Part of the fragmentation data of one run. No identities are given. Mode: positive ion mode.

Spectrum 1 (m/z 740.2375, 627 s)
{"msms": [[703.2206, 7], [702.2100, 21], [701.2884, 7], [701.2085, 92], [700.2152, 50], [699.3155, 10], [699.2104, 100], [643.1442, 6], [606.4071, 9], [603.5421, 8], [602.5280, 10], [601.5187, 25], [599.5085, 7], [597.4863, 13], [575.4987, 8], [449.1094, 10], [415.1213, 7], [329.1361, 6], [323.2947, 6], [321.2036, 9], [319.2294, 7], [253.0696, 11], [221.2325, 6], [209.0778, 8], [184.0739, 9], [161.1325, 6], [104.0686, 6], [95.0810, 8]]}

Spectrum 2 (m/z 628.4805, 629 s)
{"msms": [[625.5115, 10], [411.2775, 9], [347.3413, 10], [345.1700, 11], [283.1533, 10], [281.1429, 17], [264.2914, 10], [241.0709, 12], [240.0580, 11], [225.0751, 100], [223.0690, 10], [221.0439, 11], [218.1185, 9], [208.0645, 19], [207.0664, 10], [193.0476, 12], [179.0712, 20], [176.8003, 12], [169.0517, 11], [167.0882, 14], [161.0610, 10], [135.0812, 10], [133.0700, 12], [132.1195, 10], [132.1013, 11], [123.0739, 10], [121.0993, 10], [109.1039, 11]]}

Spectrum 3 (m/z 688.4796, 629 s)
{"msms": [[688.4764, 62], [686.4519, 18], [685.4403, 12], [684.6522, 8], [632.4555, 9], [631.4567, 8], [628.4574, 15], [610.4741, 15], [609.4236, 11], [517.3367, 12], [382.2342, 9], [381.2252, 12], [367.1665, 10], [344.1884, 8], [325.1636, 10], [317.1838, 8], [312.1062, 8], [311.1133, 8], [308.1526, 25], [307.1487, 11], [279.1628, 8], [275.1624, 9], [269.1040, 29], [252.0959, 17], [251.0901, 100], [233.0791, 27], [205.0866, 27], [188.1114, 8]]}

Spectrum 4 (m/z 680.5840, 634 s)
{"msms": [[666.5588, 6], [665.5628, 15], [664.5586, 24], [663.5545, 69], [609.4886, 14], [608.4822, 39], [607.5779, 6], [607.4839, 85], [553.4144, 9], [552.4171, 29], [551.4114, 80], [497.3477, 8], [496.3455, 31], [495.4031, 6], [495.3419, 100], [440.2801, 8], [439.2741, 16], [345.2368, 8], [335.2697, 7], [308.1916, 7], [292.3433, 6], [265.3104, 5], [264.3084, 17], [245.2097, 6], [209.1110, 7], [182.0783, 5], [124.1068, 6], [101.0836, 8]]}

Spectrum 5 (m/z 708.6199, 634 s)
{"msms": [[708.6275, 8], [706.5995, 8], [705.9022, 8], [705.8057, 8], [704.9081, 8], [665.5636, 22], [664.5588, 45], [663.5516, 73], [609.4928, 21], [608.4865, 27], [607.5496, 8], [607.4811, 100], [553.4136, 8], [552.4152, 39], [551.4125, 100], [496.3453, 10], [495.3399, 49], [439.2637, 11], [366.2468, 7], [301.2318, 7], [279.1286, 11], [270.7890, 7], [219.1316, 9], [185.1053, 9], [184.0994, 30], [154.1974, 7], [132.1393, 7], [109.1174, 7]]}

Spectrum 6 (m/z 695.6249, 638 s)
{"msms": [[607.4830, 4], [551.4226, 4], [508.1956, 4], [507.4186, 4], [481.2911, 4], [394.2853, 10], [377.2678, 8], [376.2651, 15], [358.2594, 4], [338.2113, 5], [321.1996, 20], [320.1975, 100], [302.1868, 20], [293.2079, 5], [292.1960, 8], [274.1848, 19], [257.1689, 5], [256.1709, 14], [253.1072, 12], [247.1848, 6], [246.1861, 5], [235.1085, 6], [234.1701, 4], [209.1130, 4], [207.0909, 4], [191.0939, 6], [184.0955, 4], [101.0880, 5]]}

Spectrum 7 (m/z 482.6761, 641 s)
{"msms": [[482.6759, 100], [480.7634, 3], [480.6738, 6], [466.6700, 4], [465.6669, 7], [464.6595, 17], [463.5614, 3], [449.5516, 3], [420.4873, 3], [387.4789, 3], [386.4190, 3], [337.3536, 3], [326.4046, 3], [315.3772, 4], [251.2363, 3], [227.2663, 3], [216.0693, 4], [213.1509, 3], [201.1989, 3], [181.1174, 3], [179.2333, 3], [167.1548, 4], [165.2121, 3], [152.1932, 4], [132.1413, 3], [123.1540, 3], [97.1272, 4]]}

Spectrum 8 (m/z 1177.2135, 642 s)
{"msms": [[685.6448, 9], [665.6656, 12], [664.7180, 9], [664.6603, 36], [663.6542, 67], [520.5326, 10], [519.5237, 75], [518.5853, 9], [517.5750, 13], [516.6063, 10], [512.7249, 11], [511.7982, 9], [511.7210, 41], [510.7139, 100], [510.5367, 10], [509.8217, 12], [509.7407, 20], [509.5182, 15], [508.7357, 28], [498.5316, 14], [497.5362, 32], [423.4368, 14], [367.3639, 11], [256.2022, 9], [255.1986, 33], [199.1195, 15], [175.1603, 10], [160.1885, 9]]}

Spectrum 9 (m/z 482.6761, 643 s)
{"msms": [[482.6766, 100], [480.6976, 6], [480.6530, 14], [465.6670, 6], [464.6585, 26], [438.5107, 4], [381.3937, 4], [374.9140, 4], [367.3916, 4], [326.4038, 5], [252.2456, 4], [242.8338, 5], [237.2891, 3], [213.1943, 5], [210.1975, 4], [209.2186, 4], [196.2048, 3], [174.2064, 3], [165.1609, 3], [160.0928, 4], [155.1928, 4], [151.1892, 3], [144.1303, 4], [142.1015, 3], [137.1727, 3], [121.1328, 4], [97.1272, 3]]}

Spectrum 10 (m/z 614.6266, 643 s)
{"msms": [[614.6259, 100], [504.4713, 5], [503.4605, 4], [502.4679, 15], [482.6875, 4], [407.2133, 4], [391.3120, 6], [390.3045, 7], [302.6976, 5], [281.1890, 4], [279.2045, 4], [277.2059, 4], [263.2410, 4], [239.1631, 6], [235.1623, 4], [221.1448, 8], [211.1584, 5], [207.1617, 4], [204.1973, 6], [199.1146, 4], [196.7901, 4], [185.1179, 4], [165.1379, 4], [155.1581, 4], [111.0758, 4], [105.1006, 4], [98.1015, 5], [93.0962, 4]]}

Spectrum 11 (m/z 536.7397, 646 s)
{"msms": [[536.7390, 100], [534.7165, 7], [534.6777, 5], [534.4295, 4], [511.4440, 5], [492.6964, 6], [463.5237, 4], [447.4766, 6], [419.3391, 4], [403.4535, 4], [381.3945, 4], [365.3032, 4], [359.4220, 4], [295.2797, 4], [266.2583, 4], [245.3098, 5], [225.1794, 5], [220.2335, 5], [177.1555, 4], [161.1767, 4], [133.1387, 5], [113.1305, 5], [113.0925, 4], [102.1219, 6], [101.0978, 5], [100.1206, 4], [97.1274, 5], [88.0990, 5]]}

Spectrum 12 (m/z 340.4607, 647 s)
{"msms": [[335.7068, 38], [334.9714, 38], [303.2307, 52], [255.1941, 46], [238.1782, 52], [205.2120, 26], [200.2581, 33], [170.2043, 50], [165.2146, 64], [163.1943, 39], [163.1664, 57], [156.1901, 37], [131.1671, 46], [130.1612, 54], [121.0965, 43], [116.1393, 100], [111.1135, 63], [108.9965, 48], [102.1220, 72], [97.0900, 25], [95.1117, 54], [94.1003, 51], [88.1007, 37], [81.0965, 70]]}

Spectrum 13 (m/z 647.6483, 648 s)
{"msms": [[647.6445, 100], [645.6702, 11], [628.7759, 11], [612.7780, 16], [604.7234, 11], [566.4184, 13], [535.4894, 13], [518.4949, 10], [475.5464, 12], [419.3750, 12], [347.3763, 12], [344.2849, 11], [322.3068, 11], [321.3866, 14], [321.2797, 15], [315.0948, 11], [313.3749, 14], [303.3103, 11], [255.1655, 12], [247.3064, 10], [239.2718, 12], [213.2292, 14], [165.1635, 11], [163.1207, 11], [154.1025, 11], [152.1270, 12], [117.1258, 12], [65.0111, 11]]}

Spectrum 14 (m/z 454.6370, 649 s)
{"msms": [[452.6544, 100], [452.4608, 21], [435.4207, 31], [426.5058, 29], [415.4796, 32], [407.4342, 28], [404.8499, 25], [401.4926, 36], [375.4380, 26], [347.4130, 26], [341.3585, 41], [324.3625, 26], [235.2783, 24], [232.1720, 43], [205.2263, 42], [198.1704, 33], [189.2142, 24], [185.1694, 36], [131.1216, 36], [123.0935, 35], [109.1327, 33], [107.1158, 24], [88.1120, 32]]}

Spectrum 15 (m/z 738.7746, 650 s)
{"msms": [[738.7776, 100], [736.9838, 4], [736.8633, 5], [736.7744, 5], [735.6953, 5], [704.6056, 4], [664.6609, 6], [663.6577, 10], [608.5820, 6], [607.5756, 7], [601.7009, 5], [597.6835, 8], [551.4915, 13], [529.5827, 5], [495.4435, 4], [494.4174, 4], [454.4897, 4], [429.4021, 5], [366.4100, 4], [290.2554, 4], [275.7279, 4], [242.9491, 4], [226.2549, 6], [185.1292, 7], [184.1282, 5], [175.1976, 4], [135.1570, 4], [121.0202, 4]]}

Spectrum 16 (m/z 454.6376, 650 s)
{"msms": [[452.7493, 18], [452.6583, 100], [452.3475, 16], [437.5316, 22], [435.1312, 14], [434.5259, 14], [414.1928, 15], [401.4935, 16], [397.4760, 12], [331.0574, 14], [322.2433, 16], [318.9362, 14], [301.3751, 19], [237.2591, 18], [223.1168, 12], [218.2612, 15], [214.1568, 14], [198.1932, 15], [193.2230, 17], [189.2037, 17], [175.1976, 15], [174.0757, 23], [137.1710, 16], [122.9923, 27], [119.1205, 14], [83.0691, 13]]}

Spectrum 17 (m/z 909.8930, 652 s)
{"msms": [[905.8380, 7], [838.7571, 8], [739.7785, 14], [738.7730, 12], [686.6371, 9], [685.6417, 19], [664.6656, 8], [663.6612, 11], [625.7180, 10], [605.7389, 10], [577.6943, 9], [418.3101, 16], [325.1915, 10], [306.0720, 13], [279.2917, 8], [250.1761, 8], [249.2079, 30], [248.2472, 19], [248.2074, 11], [247.2434, 100], [247.1917, 8], [245.2851, 8], [245.2282, 11], [245.1729, 9], [207.1828, 9], [125.1271, 13], [124.1231, 51], [85.0707, 7]]}

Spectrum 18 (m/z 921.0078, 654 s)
{"msms": [[919.0096, 16], [918.9507, 21], [917.9160, 19], [781.7987, 21], [685.6960, 17], [664.6606, 67], [663.6530, 100], [609.5876, 26], [608.5770, 20], [607.5771, 46], [551.4991, 20], [523.7296, 15], [522.7596, 16], [388.2967, 15], [323.2744, 16], [263.2785, 16], [261.2134, 29], [259.1988, 25], [257.2197, 19], [256.2271, 19], [255.2279, 16], [255.1966, 27], [254.2139, 22], [239.2153, 25], [195.9735, 17], [184.1279, 24], [121.1029, 17], [110.1389, 17]]}

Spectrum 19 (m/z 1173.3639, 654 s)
{"msms": [[1004.5316, 10], [794.9813, 9], [738.7774, 11], [726.7012, 9], [665.6622, 10], [664.6525, 14], [663.6630, 22], [607.5780, 12], [517.3811, 11], [514.7164, 10], [514.6285, 8], [512.7224, 13], [511.7199, 38], [511.6522, 9], [510.7152, 72], [510.5512, 10], [510.3319, 10], [509.7396, 64], [509.5079, 9], [508.8014, 13], [508.7369, 100], [508.3717, 12], [507.5634, 13], [507.4150, 10], [471.7252, 11], [351.3963, 9], [310.2850, 9], [272.1993, 8]]}

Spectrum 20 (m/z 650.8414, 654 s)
{"msms": [[648.7722, 79], [648.6458, 70], [647.7239, 71], [647.6472, 98], [632.8266, 100], [630.8024, 60], [615.8062, 62], [585.7286, 62], [564.7722, 53], [535.4836, 58], [328.2766, 59], [324.3882, 83], [323.4020, 53], [316.3626, 60], [301.3464, 65], [279.2740, 67], [266.3270, 59], [256.3097, 55], [249.2138, 58], [240.2258, 52], [233.7861, 77], [230.1856, 66], [225.2832, 67], [212.1416, 55], [167.1263, 60], [135.1542, 54], [133.1141, 64], [107.1177, 68]]}

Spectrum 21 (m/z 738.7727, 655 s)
{"msms": [[738.7736, 100], [736.9848, 3], [735.7301, 3], [722.9011, 3], [685.6571, 3], [663.6514, 4], [609.5628, 4], [607.5734, 3], [601.7001, 3], [597.6669, 3], [551.4938, 5], [517.6797, 3], [484.4660, 5], [439.3202, 3], [415.3778, 3], [302.2444, 3], [301.3741, 3], [285.2194, 3], [258.2263, 3], [231.2214, 3], [227.2660, 3], [207.0901, 3], [185.1336, 4], [184.1304, 7], [182.0763, 3], [181.0995, 3], [131.1168, 3], [111.1490, 3]]}

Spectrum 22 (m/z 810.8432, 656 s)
{"msms": [[810.8417, 8], [808.8210, 11], [807.7554, 5], [806.9494, 4], [752.7602, 4], [751.7489, 6], [750.7960, 4], [750.1587, 4], [628.7226, 4], [606.7437, 7], [579.6960, 4], [565.5474, 4], [467.4085, 4], [436.3540, 5], [403.3866, 4], [344.2513, 4], [323.2602, 4], [307.1720, 5], [264.1835, 4], [185.1305, 8], [184.1641, 8], [184.1285, 100], [151.1481, 4], [150.1489, 9], [149.1247, 8], [147.0249, 12], [104.1421, 4], [86.1189, 5]]}

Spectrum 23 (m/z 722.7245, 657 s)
{"msms": [[720.0359, 5], [719.6854, 5], [719.0399, 10], [686.6488, 16], [685.6441, 100], [665.6650, 4], [664.6580, 20], [663.6559, 33], [609.5807, 9], [608.5766, 20], [607.5746, 44], [605.7271, 3], [579.7078, 4], [553.4944, 3], [552.4953, 20], [551.4958, 48], [538.6720, 4], [522.7505, 3], [496.4197, 13], [495.4139, 29], [439.3470, 5], [184.1301, 15]]}

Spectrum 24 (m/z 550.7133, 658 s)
{"msms": [[550.7134, 100], [539.2447, 6], [534.6456, 12], [520.6595, 9], [494.6870, 6], [487.5104, 7], [447.4003, 6], [444.0552, 6], [416.3255, 7], [408.3086, 6], [399.4751, 6], [389.4778, 6], [343.3450, 7], [312.9340, 6], [300.2501, 6], [296.2675, 6], [285.3416, 6], [264.3058, 15], [261.2957, 6], [249.7954, 6], [206.1220, 6], [166.1238, 6], [151.1006, 6], [141.1316, 7], [132.1168, 6], [123.1235, 7], [123.1015, 6], [113.1134, 6]]}

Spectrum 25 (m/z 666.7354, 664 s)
{"msms": [[664.5690, 22], [663.8508, 10], [632.7271, 8], [631.7238, 12], [630.7156, 13], [552.4393, 15], [551.4088, 15], [522.5363, 14], [495.3369, 10], [492.4051, 9], [439.2679, 8], [435.3889, 8], [384.4369, 8], [297.1423, 13], [292.3397, 11], [283.3236, 13], [282.3233, 23], [279.1260, 9], [265.3100, 23], [264.3076, 100], [263.8480, 9], [253.3040, 15], [252.3050, 27], [235.1295, 11], [227.2632, 8], [227.2344, 11], [149.1531, 8], [127.1341, 8]]}

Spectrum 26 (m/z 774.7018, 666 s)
{"msms": [[774.7018, 14], [772.6960, 6], [770.9451, 7], [770.6940, 6], [662.7319, 8], [633.6654, 8], [558.6053, 6], [522.6689, 7], [475.4998, 5], [447.4343, 7], [407.3899, 6], [387.3448, 7], [297.1387, 5], [288.1776, 6], [264.3075, 7], [247.1117, 6], [195.0329, 11], [185.1003, 7], [184.1459, 6], [184.0979, 100], [179.1154, 7], [168.1383, 5], [166.0850, 5], [155.1990, 6], [125.0235, 6], [124.1023, 6], [97.0874, 6], [81.0811, 6]]}

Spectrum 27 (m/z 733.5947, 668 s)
{"msms": [[733.5944, 100], [731.9138, 6], [730.6362, 10], [676.6350, 6], [673.5704, 13], [622.4542, 6], [621.4525, 7], [522.6785, 15], [413.3468, 6], [370.3010, 7], [363.2650, 6], [297.1491, 11], [289.1808, 5], [283.2701, 5], [280.1329, 11], [279.1269, 24], [239.1422, 6], [225.1707, 5], [217.1122, 5], [207.1355, 5], [197.1779, 5], [190.1267, 5], [185.1050, 9], [184.1002, 53], [171.1210, 5], [165.1403, 5], [135.0848, 6], [111.1297, 7]]}

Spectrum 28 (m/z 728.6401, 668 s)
{"msms": [[726.6213, 13], [724.8794, 13], [686.5439, 14], [685.5374, 66], [651.5790, 12], [643.7372, 13], [522.6780, 12], [452.4112, 20], [409.2872, 30], [392.2676, 16], [355.2242, 14], [354.2120, 26], [353.2094, 69], [335.1975, 32], [331.2049, 12], [319.2657, 12], [298.1408, 15], [297.1383, 70], [279.1270, 100], [265.2973, 11], [264.3123, 11], [251.1309, 13], [239.1699, 12], [236.1347, 14], [235.1299, 16], [233.1127, 21], [207.1237, 12], [184.1013, 53]]}

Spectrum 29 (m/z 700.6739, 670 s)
{"msms": [[682.6570, 10], [522.6734, 11], [521.5908, 11], [520.5828, 14], [502.5675, 12], [483.4455, 5], [377.3529, 5], [349.3948, 5], [300.1854, 6], [283.3253, 8], [283.1537, 5], [282.3205, 11], [276.1557, 5], [270.1399, 6], [267.0480, 5], [265.3104, 29], [264.3059, 100], [263.2638, 5], [256.3112, 5], [251.1271, 5], [184.0989, 11], [166.1277, 5], [150.0844, 5], [133.1023, 5], [125.0160, 6], [121.1123, 5], [109.1121, 5], [72.9764, 5]]}

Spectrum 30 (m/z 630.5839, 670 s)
{"msms": [[627.5766, 15], [613.6812, 19], [481.3846, 21], [409.2414, 18], [321.3249, 17], [297.1761, 32], [295.1638, 20], [287.3271, 13], [277.2172, 13], [277.1411, 14], [264.3084, 15], [241.1055, 100], [239.0854, 39], [225.2178, 20], [223.0918, 17], [221.0784, 30], [216.8041, 17], [207.1690, 17], [197.1080, 36], [195.1282, 13], [195.0912, 26], [169.0726, 39], [151.0955, 20], [133.1000, 16], [126.0805, 15], [125.0668, 16], [125.0424, 14], [124.1045, 16]]}

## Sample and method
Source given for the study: Pseudomonas aeruginosa group
Mass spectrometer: maXis
Setting: pH 8.5
Material: sputum culture in artificial CF medium
Title: WinCF pH Experiments
Keywords: cystic fibrosis
